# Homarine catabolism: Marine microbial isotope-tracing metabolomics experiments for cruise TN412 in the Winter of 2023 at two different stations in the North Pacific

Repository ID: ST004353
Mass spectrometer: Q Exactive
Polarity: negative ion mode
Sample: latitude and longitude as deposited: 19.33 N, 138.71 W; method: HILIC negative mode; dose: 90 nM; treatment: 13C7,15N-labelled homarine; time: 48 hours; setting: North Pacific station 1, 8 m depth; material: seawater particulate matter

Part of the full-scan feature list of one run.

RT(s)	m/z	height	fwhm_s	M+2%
742	133.984	8.9e4	34	-
742	168.050	3.1e4	6	-
742	264.928	2.7e4	8	-
742	123.882	2.6e4	34	-
743	284.268	3.5e4	16	-
743	143.071	2.8e4	16	-
743	100.039	2.4e4	21	-
744	190.974	7.1e4	31	-
744	238.949	6.5e4	31	-
744	124.051	6.4e4	38	-
744	99.019	3.6e4	5	-
744	214.934	3.5e4	34	-
744	188.939	3.3e4	15	-
745	180.958	1.7e5	37	-
745	174.974	4.3e4	37	-
745	134.894	3.5e4	6	-
745	156.939	3.3e4	36	-
745	116.959	3.2e4	13	-
745	113.059	2.3e4	6	-
745	206.952	4.7e4	25	-
745	256.947	4.2e4	20	-
746	322.919	3.4e4	12	-
746	157.086	1.9e4	9	-
747	76.990	1.4e5	111	-
747	346.056	8.3e4	13	-
748	61.027	6.4e4	18	-
748	174.940	2.9e4	18	-
748	93.017	2.7e4	7	-
749	175.062	5.8e4	15	-
749	173.083	3.2e4	6	-
750	241.998	4.1e4	12	-
750	188.954	3.7e4	25	-
750	167.057	3.3e4	8	-
750	182.955	2.4e4	15	-
751	195.051	4.9e4	9	-
752	144.014	1.3e5	12	-
752	202.006	5.8e4	11	-
752	212.134	3.5e4	16	-
752	94.029	2.7e4	5	-
752	150.959	2.0e4	10	-
753	74.024	1.6e5	12	-
753	90.009	1.1e5	4	-
753	82.040	8.3e4	18	-
753	93.008	6.3e4	7	-
753	149.046	4.7e4	22	-
753	135.055	3.3e4	6	-
753	146.012	3.0e4	7	-
753	116.024	2.4e4	7	-
754	171.067	9.2e4	10	-
754	150.067	8.4e4	15	-
754	138.066	5.4e4	25	-
754	129.055	5.2e4	50	-
755	188.056	5.7e4	8	-
755	191.975	2.8e4	10	-
756	235.121	3.7e4	37	-
756	114.019	2.7e4	13	-
757	110.035	7.0e4	13	-
757	214.048	6.4e4	10	-
757	111.019	3.4e4	10	-
758	109.040	3.0e5	5	-
758	174.889	4.6e4	8	-
758	137.035	3.7e4	17	-
759	145.051	1.3e5	14	-
759	123.055	8.9e4	6	-
759	161.045	7.2e4	13	-
759	133.051	7.0e4	5	-
759	111.055	6.3e4	23	-
759	90.009	4.7e4	15	-
759	108.056	4.0e4	10	-
759	146.072	3.5e4	7	-
759	174.940	2.6e4	7	-
760	214.080	1.5e5	90	-
760	130.040	9.9e4	14	-
760	256.947	3.8e4	6	-
760	93.008	2.7e4	15	-
761	212.876	3.8e4	49	-
762	211.278	3.7e4	60	-
763	61.027	5.8e4	5	-
763	284.268	3.1e4	11	-
763	96.984	2.8e4	9	-
763	228.070	2.8e4	7	-
764	132.056	1.9e5	4	-
764	68.013	1.5e5	13	-
764	339.905	2.6e4	5	-
765	150.052	7.3e4	9	-
765	149.048	5.0e4	9	-
765	188.023	4.2e4	11	-
766	168.027	2.7e5	12	-
766	186.025	2.3e5	12	-
766	152.059	2.1e5	9	-
766	315.069	6.1e4	8	-
766	103.052	4.9e4	9	-
766	406.903	2.7e4	5	-
766	123.836	2.7e4	32	-
766	111.044	2.3e4	9	-
767	151.062	1.8e5	9	-
767	215.074	1.8e5	216	-
767	226.018	1.1e5	12	-
767	149.055	1.1e5	9	-
767	131.082	8.5e4	11	-
767	244.017	6.8e4	13	-
767	151.056	6.4e4	7	-
767	315.082	6.0e4	6	-
767	337.051	6.0e4	8	-
767	208.020	5.2e4	14	-
767	169.024	3.8e4	12	-
767	106.068	3.7e4	6	-
767	283.629	3.7e4	27	-
767	165.040	3.0e4	7	-
767	107.065	2.7e4	7	-
767	143.071	2.6e4	30	-
768	92.049	1.0e5	152	-
768	174.088	6.9e4	7	-
768	114.935	3.5e4	15	-
769	194.997	1.5e5	10	-
769	181.014	7.5e4	12	-
769	284.009	4.9e4	14	-
769	150.059	4.5e4	9	-
769	226.906	3.1e4	16	-
769	215.010	3.1e4	7	-
769	96.959	3.0e4	19	-
769	93.017	2.7e4	9	-
770	61.027	7.0e4	13	-
770	134.894	2.1e4	6	-
771	61.017	1.5e5	4	-
771	193.072	5.0e4	12	-
771	157.011	4.3e4	6	-
771	189.078	3.6e4	10	-
771	123.901	2.9e4	31	-
772	61.001	2.3e5	5	-
772	135.944	1.1e5	35	-
772	137.024	3.2e4	8	-
773	131.034	1.2e5	17	-
773	337.907	5.8e4	25	-
774	199.170	3.3e4	15	-
774	61.008	3.1e4	9	-
774	123.881	2.3e4	5	-
775	141.001	8.8e4	53	-
775	148.112	4.6e4	126	-
777	322.919	3.3e4	7	-
778	226.054	1.4e5	215	-
778	182.955	4.0e4	15	-
778	88.003	2.6e4	10	-
778	212.019	4.0e4	7	-
779	132.056	2.6e5	5	-
779	61.002	1.9e5	7	-
779	68.013	1.9e5	5	-
779	82.029	1.7e5	4	-
779	82.040	1.4e5	4	-
779	122.035	1.2e5	4	-
779	130.040	9.8e4	8	-
779	90.009	9.6e4	4	-
779	95.024	9.4e4	8	-
779	110.035	9.1e4	5	-
779	81.045	8.9e4	7	-
779	123.055	8.6e4	5	-
779	159.067	7.9e4	7	-
779	107.024	7.3e4	4	-
779	144.056	4.9e4	12	-
779	189.078	4.3e4	5	-
779	173.083	3.5e4	11	-
779	284.268	2.8e4	7	-
780	92.024	1.8e5	5	-
780	61.017	1.7e5	5	-
780	148.051	1.7e5	5	-
780	145.051	1.7e5	5	-
780	105.045	1.3e5	5	-
780	150.067	1.2e5	4	-
780	120.056	1.2e5	5	-
780	136.051	1.1e5	5	-
780	163.062	1.1e5	5	-
780	157.051	1.1e5	5	-
780	86.024	1.0e5	4	-
780	134.035	1.0e5	5	-
780	118.040	9.2e4	11	-
780	65.997	9.1e4	10	-
780	133.051	8.3e4	7	-
780	171.067	7.4e4	6	-
780	97.040	6.9e4	6	-
780	138.066	6.1e4	7	-
780	149.046	5.6e4	6	-
780	186.078	5.4e4	7	-
780	114.019	4.6e4	22	-
780	162.067	4.5e4	10	-
780	146.072	4.0e4	7	-
780	162.959	3.8e4	6	-
780	123.881	2.8e4	7	-
780	165.040	2.4e4	11	-
781	61.017	8.6e4	3	-
781	256.236	4.5e4	42	-
781	194.004	3.3e4	6	-
782	88.039	6.6e4	12	-
782	159.029	3.8e4	18	-
782	99.044	2.9e4	18	-
783	143.107	1.4e5	216	-
783	100.985	9.8e4	214	-
783	172.010	9.1e4	9	-
783	123.901	3.6e4	31	-
783	133.026	3.5e4	6	-
784	154.011	1.0e5	9	-
784	341.109	8.6e4	13	-
784	212.132	4.4e4	75	-
784	429.125	3.3e4	8	-
785	66.009	5.6e4	8	-
785	135.970	2.6e4	22	-
786	161.045	8.4e4	13	-
786	93.017	3.0e4	8	-
787	121.040	3.8e4	10	-
787	93.008	3.1e4	6	-
787	167.057	2.9e4	19	-
787	113.023	2.3e4	8	-
788	191.056	3.6e4	12	-
789	268.071	3.0e4	37	-
790	157.011	3.7e4	19	-
791	114.935	3.2e4	8	-
791	181.958	2.8e4	29	-
791	128.034	2.5e4	12	-
791	143.070	2.4e4	9	-
792	191.975	5.2e4	100	-
793	61.036	7.2e4	34	-
793	117.018	5.9e4	17	-
793	150.959	3.2e4	8	-
794	134.981	1.1e5	47	-
794	280.906	6.6e4	119	-
794	214.082	1.6e5	17	-
795	93.017	3.1e4	8	-
796	61.027	6.1e4	7	-
797	112.985	3.8e4	56	-
797	100.039	3.5e4	13	-
797	283.630	3.3e4	7	-
797	134.894	2.9e4	15	-
798	65.013	3.0e5	4	-
798	132.056	2.7e5	4	-
798	68.013	2.2e5	4	-
798	92.024	2.2e5	4	-
798	61.002	2.2e5	5	-
798	145.051	2.0e5	4	-
798	148.051	1.5e5	4	-
798	82.029	1.4e5	7	-
798	136.051	1.4e5	6	-
798	82.040	1.3e5	4	-
798	123.055	1.3e5	4	-
798	134.035	1.2e5	5	-
798	110.035	1.1e5	3	-
798	81.045	1.0e5	7	-
798	131.035	1.0e5	5	-
798	98.024	1.0e5	6	-
798	95.024	9.7e4	5	-
798	107.043	9.5e4	22	-
798	124.051	8.7e4	3	-
798	107.024	8.2e4	5	-
798	111.055	8.1e4	4	-
798	108.019	8.0e4	6	-
798	147.067	7.3e4	6	-
798	162.067	7.0e4	6	-
798	189.078	6.0e4	6	-
798	175.062	5.4e4	15	-
798	166.957	4.5e4	34	-
798	93.008	4.5e4	8	-
798	99.019	4.3e4	10	-
798	304.921	4.1e4	19	-
798	129.055	3.9e4	10	-
798	94.029	2.7e4	7	-
799	140.965	2.7e5	129	-
799	171.006	9.7e4	8	-
802	116.928	2.9e5	66	-
803	80.011	2.7e4	10	-
805	129.018	6.7e4	23	-
805	99.044	2.4e4	15	-
806	165.019	9.9e4	8	-
806	135.970	2.9e4	7	-
807	147.029	2.9e5	11	-
807	323.029	4.7e4	10	-
807	159.029	3.2e4	25	-
807	99.008	2.7e4	12	-
809	339.905	2.9e4	8	-
809	116.959	2.3e4	13	-
809	93.017	2.1e4	8	-
810	91.029	2.9e5	4	-
810	132.056	2.3e5	10	-
810	65.013	2.0e5	6	-
810	92.024	1.5e5	8	-
810	105.045	1.2e5	15	-
810	82.040	9.9e4	6	-
810	118.040	7.8e4	8	-
811	76.990	1.4e5	101	-
812	174.941	4.3e4	48	-
812	167.057	4.2e4	9	-
812	149.962	2.5e4	8	-
813	88.003	2.7e4	4	-
814	135.970	3.1e4	8	-
816	154.947	2.6e4	7	-
816	146.045	2.5e4	10	-
817	283.629	3.4e4	22	-
818	177.040	8.5e4	14	-
818	101.023	7.8e4	12	-
818	256.236	4.3e4	40	-
819	61.036	7.1e4	47	-
819	156.939	3.6e4	69	-
820	148.051	9.1e4	7	-
820	145.013	6.8e4	14	-
820	61.010	3.3e4	9	-
820	144.056	2.6e4	7	-
821	133.013	2.6e5	9	-
821	107.035	2.6e5	3	-
821	91.029	2.2e5	4	-
821	132.056	1.5e5	8	-
821	92.024	9.4e4	5	-
821	81.045	7.7e4	10	-
821	120.056	7.6e4	7	-
821	123.055	6.9e4	7	-
821	138.066	6.0e4	8	-
821	61.027	5.9e4	31	-
821	107.024	5.6e4	11	-
821	147.067	4.6e4	11	-
821	159.067	4.6e4	11	-
821	240.946	3.4e4	11	-
821	94.029	2.6e4	7	-
824	134.894	3.9e4	12	-
824	90.009	3.3e4	15	-
826	215.010	3.9e4	42	-
826	143.071	3.5e4	18	-
826	338.895	2.6e4	10	-
827	262.904	3.4e4	8	-
828	161.008	3.1e4	5	-
828	154.947	2.7e4	7	-
828	235.121	2.6e4	16	-
829	231.049	4.9e4	7	-
829	82.029	6.9e4	15	-
829	111.019	2.7e4	8	-
830	257.948	3.1e4	10	-
830	312.902	2.8e4	8	-
831	110.035	5.9e4	12	-
831	159.067	4.6e4	8	-
831	175.062	4.1e4	8	-
831	93.008	3.1e4	11	-
832	173.977	5.2e4	71	-
834	61.017	1.0e5	4	-
834	61.027	7.4e4	23	-
834	157.011	3.9e4	26	-
834	133.032	3.4e4	29	-
834	123.835	1.9e4	7	-
835	93.033	1.6e5	90	-
835	200.953	3.5e4	21	-
835	116.959	2.6e4	29	-
836	114.933	3.4e4	7	-
836	72.008	2.3e4	6	-
837	161.045	5.3e4	10	-
837	113.023	2.8e4	10	-
838	107.035	2.4e5	4	-
838	68.013	1.5e5	5	-
838	188.939	4.4e4	24	-
838	111.055	3.6e4	10	-
838	167.057	3.5e4	26	-
838	166.957	3.4e4	10	-
839	179.056	2.2e5	10	-
840	134.894	3.9e4	29	-
840	114.935	2.7e4	13	-
841	141.001	9.3e4	26	-
841	283.629	3.6e4	14	-
841	123.901	2.5e4	16	-
843	174.941	3.6e4	45	-
844	103.003	2.6e5	10	-
844	61.115	1.7e5	14	-
844	61.027	6.2e4	10	-
844	212.876	4.6e4	97	-
844	211.278	4.2e4	91	-
844	268.071	3.6e4	30	-
844	99.925	3.4e4	12	-
845	181.958	3.2e4	36	-
846	121.029	2.1e5	13	-
847	115.003	9.5e4	10	-
847	95.024	4.1e4	8	-
847	338.896	3.3e4	14	-
847	107.043	3.0e4	7	-
847	135.970	2.9e4	14	-
848	61.004	4.3e4	13	-
848	114.935	2.1e4	5	-
849	200.953	3.4e4	13	-
850	165.040	2.7e4	7	-
851	214.081	1.5e5	34	-
851	304.921	4.6e4	56	-
851	182.955	4.3e4	72	-
851	133.032	2.5e4	12	-
852	134.981	1.2e5	60	-
852	148.112	3.7e4	22	-
853	129.055	4.6e4	48	-
853	257.948	3.8e4	24	-
853	156.939	3.7e4	54	-
853	166.957	3.5e4	29	-
853	149.962	2.8e4	23	-
854	240.946	4.4e4	38	-
854	80.011	3.3e4	16	-
855	215.010	3.4e4	22	-
856	132.056	1.3e5	10	-
856	206.952	7.9e4	107	-
856	121.051	5.1e4	20	-
856	118.040	5.0e4	7	-
857	61.002	1.7e5	7	-
858	111.055	4.3e4	9	-
